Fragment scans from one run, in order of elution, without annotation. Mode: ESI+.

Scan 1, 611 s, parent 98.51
98.51 [100] | 87.00 [51] | 96.01 [47] | 95.51 [6] | 96.51 [3] | 87.51 [3] | 97.01 [3] | 98.65 [2] | 88.50 [2] | 96.68 [2]

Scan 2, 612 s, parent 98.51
98.51 [100] | 87.00 [75] | 96.01 [65] | 78.00 [10] | 97.01 [10] | 88.01 [9] | 95.01 [7] | 86.01 [6] | 93.23 [3] | 89.52 [3]

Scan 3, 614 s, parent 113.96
113.96 [100] | 102.51 [77] | 90.95 [51] | 91.00 [25] | 103.51 [16] | 100.01 [15] | 100.94 [8] | 108.96 [8] | 111.52 [7] | 110.51 [5]

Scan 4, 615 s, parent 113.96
113.96 [100] | 102.51 [72] | 90.95 [35] | 103.51 [22] | 91.00 [16] | 100.94 [11] | 100.01 [10] | 110.51 [9] | 101.51 [7] | 92.00 [6]

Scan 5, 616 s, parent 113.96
113.96 [100] | 102.51 [59] | 90.95 [21] | 91.00 [17] | 103.51 [15] | 92.00 [12] | 100.94 [10] | 110.52 [6] | 108.96 [4] | 92.50 [3]

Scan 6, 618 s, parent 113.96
113.96 [100] | 102.51 [59] | 90.95 [39] | 103.51 [31] | 91.00 [20] | 108.96 [7] | 100.01 [6] | 101.51 [5] | 103.01 [5] | 99.01 [4]

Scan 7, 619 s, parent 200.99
177.98 [100] | 159.97 [47] | 131.97 [15] | 177.96 [13] | 159.93 [12] | 141.96 [10] | 196.97 [9] | 115.98 [9] | 200.97 [9] | 178.98 [8]

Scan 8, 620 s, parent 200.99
177.98 [100] | 159.97 [57] | 131.97 [21] | 200.97 [12] | 177.95 [8] | 178.98 [8] | 128.94 [6] | 109.96 [6] | 178.96 [6] | 179.95 [6]

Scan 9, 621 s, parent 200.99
177.98 [100] | 159.97 [46] | 115.98 [25] | 148.98 [19] | 131.97 [19] | 200.97 [18] | 149.99 [17] | 101.96 [16] | 176.97 [13] | 130.96 [12]

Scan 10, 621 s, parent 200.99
177.98 [100] | 159.97 [92] | 131.97 [24] | 115.98 [22] | 195.99 [21] | 177.95 [19] | 133.99 [15] | 178.98 [15] | 89.96 [13] | 176.96 [12]

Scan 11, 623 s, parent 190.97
167.96 [100] | 149.95 [32] | 105.97 [21] | 132.96 [12] | 191.09 [10] | 166.99 [9] | 173.00 [8] | 157.99 [7] | 150.01 [6] | 107.82 [6]

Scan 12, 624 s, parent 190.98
167.96 [100] | 149.95 [46] | 105.96 [42] | 168.96 [10] | 188.98 [10] | 175.99 [9] | 150.04 [8] | 150.44 [8] | 166.96 [7] | 141.96 [7]

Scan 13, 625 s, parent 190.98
149.95 [100] | 167.96 [83] | 191.02 [19] | 169.96 [19] | 151.95 [18] | 168.95 [18] | 179.49 [17] | 125.96 [13] | 113.96 [13] | 107.96 [11]

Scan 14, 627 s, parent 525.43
525.43 [100] | 507.42 [47] | 508.42 [16] | 509.40 [11] | 271.13 [7] | 440.32 [5] | 510.39 [5] | 509.35 [4] | 282.15 [4] | 416.57 [4]

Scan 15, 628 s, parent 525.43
525.43 [100] | 507.42 [43] | 508.42 [21] | 510.40 [6] | 271.13 [6] | 509.41 [6] | 137.01 [4] | 525.37 [4] | 452.44 [4] | 522.62 [3]

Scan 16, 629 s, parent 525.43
525.43 [100] | 507.42 [40] | 508.42 [30] | 509.41 [13] | 239.10 [7] | 510.40 [6] | 171.01 [5] | 271.13 [5] | 177.11 [4] | 525.34 [4]

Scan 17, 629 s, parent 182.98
141.96 [100] | 159.97 [96] | 177.98 [29] | 97.97 [19] | 159.94 [17] | 131.98 [16] | 90.95 [14] | 113.96 [11] | 161.97 [11] | 114.97 [10]

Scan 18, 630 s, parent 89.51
87.00 [100] | 87.50 [9] | 86.51 [4] | 78.00 [3] | 83.50 [2] | 88.00 [2] | 84.50 [2]

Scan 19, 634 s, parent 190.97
167.96 [100] | 149.95 [44] | 125.00 [13] | 148.96 [13] | 105.97 [12] | 148.94 [12] | 150.95 [12] | 169.96 [12] | 177.99 [12] | 186.94 [12]

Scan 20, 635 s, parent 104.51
92.00 [100] | 104.50 [42] | 93.00 [23] | 92.50 [21] | 91.93 [13]

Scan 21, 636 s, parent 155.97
113.96 [100] | 155.98 [93] | 131.98 [81] | 150.97 [72] | 123.96 [31] | 125.96 [31] | 107.96 [22] | 142.95 [22] | 143.52 [20] | 90.96 [17]

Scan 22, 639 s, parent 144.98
121.97 [100] | 144.98 [59] | 131.96 [13] | 123.96 [7]

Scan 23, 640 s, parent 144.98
121.97 [100] | 144.98 [60] | 131.96 [13] | 123.96 [6]

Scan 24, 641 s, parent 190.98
167.96 [100] | 105.96 [40] | 149.95 [34] | 149.94 [32] | 169.96 [18] | 148.95 [12] | 149.98 [10] | 177.98 [10] | 163.08 [10] | 185.97 [10]

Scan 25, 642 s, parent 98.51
98.51 [100] | 96.01 [56] | 87.00 [49] | 78.00 [8] | 89.51 [6] | 86.01 [5] | 95.01 [4] | 87.50 [4] | 95.51 [3] | 96.53 [2]

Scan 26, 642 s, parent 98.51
98.51 [100] | 87.00 [51] | 96.01 [47] | 97.01 [5] | 96.51 [3] | 95.51 [3] | 78.50 [3] | 87.06 [3] | 90.95 [3] | 87.11 [2]

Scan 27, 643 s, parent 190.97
167.96 [100] | 105.96 [77] | 149.95 [25] | 123.96 [20] | 146.98 [12] | 144.99 [12] | 173.98 [12] | 151.94 [11] | 187.98 [10] | 169.96 [9]

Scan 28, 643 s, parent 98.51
98.51 [100] | 96.01 [38] | 87.00 [26] | 86.50 [6] | 95.01 [6] | 87.50 [6] | 96.10 [3] | 78.00 [2] | 89.50 [2] | 90.95 [2]

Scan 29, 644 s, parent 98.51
98.51 [100] | 87.00 [42] | 96.01 [32] | 87.50 [8] | 78.00 [4] | 80.94 [4] | 96.51 [4] | 95.51 [2] | 89.61 [2] | 90.94 [2]

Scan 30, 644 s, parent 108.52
98.51 [100] | 87.00 [31] | 97.51 [22] | 96.01 [14] | 98.95 [14] | 98.01 [7] | 86.01 [7] | 78.00 [7] | 86.50 [5] | 80.94 [5]

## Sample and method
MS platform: maXis 4G
Study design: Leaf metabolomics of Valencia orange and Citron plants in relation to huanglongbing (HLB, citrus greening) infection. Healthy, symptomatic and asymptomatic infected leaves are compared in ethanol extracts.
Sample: run type: blank
Title: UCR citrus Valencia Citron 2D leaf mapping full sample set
